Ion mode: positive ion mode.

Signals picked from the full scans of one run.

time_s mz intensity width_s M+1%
783 158.966 1.8e1 3 -
783 284.909 1.2e1 4 -
783 153.966 8.1e0 3 -
784 429.324 1.5e1 4 -
784 570.451 8.1e0 4 -
784 158.008 6.1e0 3 -
785 108.963 6.1e0 4 -
785 102.511 6.1e0 5 -
785 335.265 5.1e0 4 -
786 138.974 1.3e1 3 -
786 102.131 9.4e0 9 -
786 482.423 5.1e0 4 -
787 385.313 1.1e1 5 -
787 165.990 2.3e1 7 -
787 101.511 1.2e1 12 -
788 101.074 1.9e1 7 -
788 185.999 1.1e1 3 -
789 245.888 1.4e1 7 -
789 429.312 8.1e0 4 -
790 166.990 6.1e0 4 -
790 113.969 3.9e1 8 -
790 158.973 2.1e1 3 -
791 115.971 3.0e1 5 -
792 282.921 9.1e0 2 -
793 100.958 5.1e0 5 -
794 154.972 2.0e1 9 -
794 113.518 6.1e0 9 -
794 161.984 5.1e0 4 -
795 338.279 6.1e0 5 -
795 117.964 1.4e1 9 -
796 165.993 2.2e1 6 -
796 158.971 1.9e1 9 -
796 101.511 1.0e1 4 -
796 393.817 5.1e0 4 -
796 223.995 2.5e1 9 -
796 483.287 2.0e1 9 -
796 578.200 6.1e0 4 -
797 447.259 2.9e1 6 -
797 128.952 9.1e0 6 -
797 466.276 1.2e1 6 -
797 113.104 5.1e0 4 -
797 231.962 4.1e0 4 -
798 243.897 3.0e1 3 -
798 312.272 2.5e1 4 -
798 117.961 1.2e1 3 -
798 128.964 9.5e0 6 -
798 112.964 6.1e0 4 -
798 114.079 4.8e0 5 -
799 201.011 9.1e0 5 -
799 101.515 9.8e0 4 -
799 244.891 7.1e0 5 -
800 539.208 2.6e1 6 -
800 101.969 7.1e0 6 -
800 271.098 9.1e0 4 -
801 243.890 3.2e1 4 -
801 509.400 5.1e0 3 -
801 113.970 3.1e1 14 -
802 110.020 3.0e1 4 -
802 270.103 1.3e1 9 -
802 142.992 2.1e1 7 -
802 570.456 5.1e0 5 -
803 140.999 3.7e1 15 -
803 284.919 1.7e1 5 -
803 487.360 1.5e1 3 -
803 144.991 1.1e1 5 -
803 126.966 7.1e0 4 -
803 110.525 6.1e0 11 -
805 128.959 1.0e1 7 -
805 102.127 8.1e0 4 -
806 101.076 2.1e1 9 -
806 182.201 6.1e0 3 -
806 465.271 3.7e1 5 -
806 158.969 1.2e1 4 -
807 117.964 1.0e1 5 -
807 114.021 9.1e0 8 -
807 482.420 7.1e0 6 -
807 126.974 7.1e0 3 -
807 124.955 5.5e0 4 -
807 186.989 3.2e1 11 -
807 302.995 1.2e1 5 -
808 101.073 1.7e1 5 -
808 161.974 6.1e0 3 -
808 113.517 5.1e0 5 -
808 137.969 1.0e1 4 -
808 101.013 9.2e0 7 -
809 178.992 8.1e0 5 -
809 108.966 5.1e0 4 -
809 112.521 3.3e1 25 -
809 145.962 2.5e1 7 -
809 241.897 2.1e1 7 -
809 100.019 1.5e1 5 -
809 112.970 6.1e0 3 -
809 102.510 5.8e0 5 -
810 300.982 7.3e0 5 -
810 539.189 2.5e1 4 -
810 541.196 8.4e0 5 -
810 182.196 5.1e0 6 -
810 160.986 5.1e0 3 -
810 102.513 5.1e0 6 -
811 115.969 3.2e1 39 -
811 102.091 1.0e1 3 -
812 155.977 8.1e0 6 -
812 130.961 6.1e0 5 -
812 113.019 3.1e1 38 -
812 284.915 1.7e1 5 -
812 304.979 6.1e0 6 -
813 185.997 8.1e0 5 -
813 166.994 7.1e0 5 -
813 243.889 3.3e1 9 -
813 312.272 1.8e1 5 -
813 117.964 1.6e1 4 -
813 125.975 1.3e1 4 -
813 181.998 5.1e0 5 -
814 138.984 1.5e1 7 -
814 164.004 5.1e0 6 -
814 128.956 9.1e0 4 -
815 145.959 2.0e1 5 -
816 186.988 2.7e1 5 -
816 483.285 1.4e1 8 -
816 505.271 1.4e1 4 -
816 491.279 7.7e0 7 -
816 112.523 2.5e1 5 -
816 157.000 1.4e1 5 -
816 482.409 8.1e0 10 -
816 101.967 6.1e0 5 -
817 101.010 1.3e1 4 -
817 125.970 6.4e0 6 -
817 223.999 3.1e1 6 -
818 337.286 9.1e0 5 -
819 447.259 2.0e1 6 -
819 101.510 1.3e1 5 -
819 110.521 5.1e0 11 -
819 141.001 3.2e1 14 -
819 102.031 6.1e0 3 -
820 243.893 3.5e1 6 -
820 101.074 2.2e1 11 -
820 312.265 1.0e1 6 -
820 224.997 7.1e0 6 -
820 284.921 2.1e1 7 -
820 108.969 5.1e0 8 -
821 243.890 3.0e1 5 -
821 156.995 1.3e1 8 -
821 141.961 3.3e1 4 -
821 145.961 3.1e1 16 -
822 163.997 1.1e1 4 -
822 102.131 7.1e0 3 -
823 223.997 3.0e1 4 -
823 245.891 2.0e1 8 -
823 142.997 1.8e1 2 -
823 258.913 5.1e0 6 -
823 165.993 1.6e1 5 -
823 138.983 1.4e1 4 -
823 790.582 9.1e0 7 -
824 272.882 5.1e0 3 -
825 114.019 1.1e1 8 -
827 101.963 5.1e0 3 -
828 102.094 9.1e0 7 -
829 113.970 2.4e1 4 -
829 144.988 1.3e1 11 -
829 101.012 1.3e1 7 -
829 158.966 1.2e1 3 -
829 702.531 8.1e0 4 -
829 113.519 7.1e0 3 -
829 582.594 6.1e0 5 -
830 165.988 2.1e1 3 -
830 117.964 1.3e1 6 -
830 100.961 8.1e0 11 -
830 707.508 5.1e0 4 -
830 113.017 3.2e1 4 -
830 110.021 2.6e1 11 -
830 302.915 7.1e0 3 -
830 466.434 6.1e0 4 -
831 746.564 1.1e1 6 -
831 112.969 8.1e0 6 -
831 314.906 6.1e0 4 -
831 576.567 6.1e0 4 -
832 186.982 3.1e1 4 -
832 153.956 7.1e0 7 -
832 182.969 4.6e1 12 -
832 659.503 9.1e0 3 -
833 114.017 1.2e1 7 -
833 113.019 3.4e1 11 -
833 614.493 1.2e1 6 -
833 188.976 5.9e0 2 -
834 100.015 1.8e1 29 -
834 102.130 7.4e0 8 -
834 102.511 5.8e0 6 -
835 703.543 5.1e0 8 -
835 115.965 2.4e1 8 -
836 141.963 4.1e1 6 -
836 186.987 3.0e1 6 -
836 183.970 1.4e1 4 -
836 113.965 1.8e1 4 -
837 101.512 1.2e1 10 -
838 243.891 4.4e1 4 -
838 241.889 2.7e1 4 -
838 707.532 7.1e0 6 -
839 598.504 6.1e0 5 -
840 115.969 2.7e1 14 -
840 149.024 6.3e0 4 -
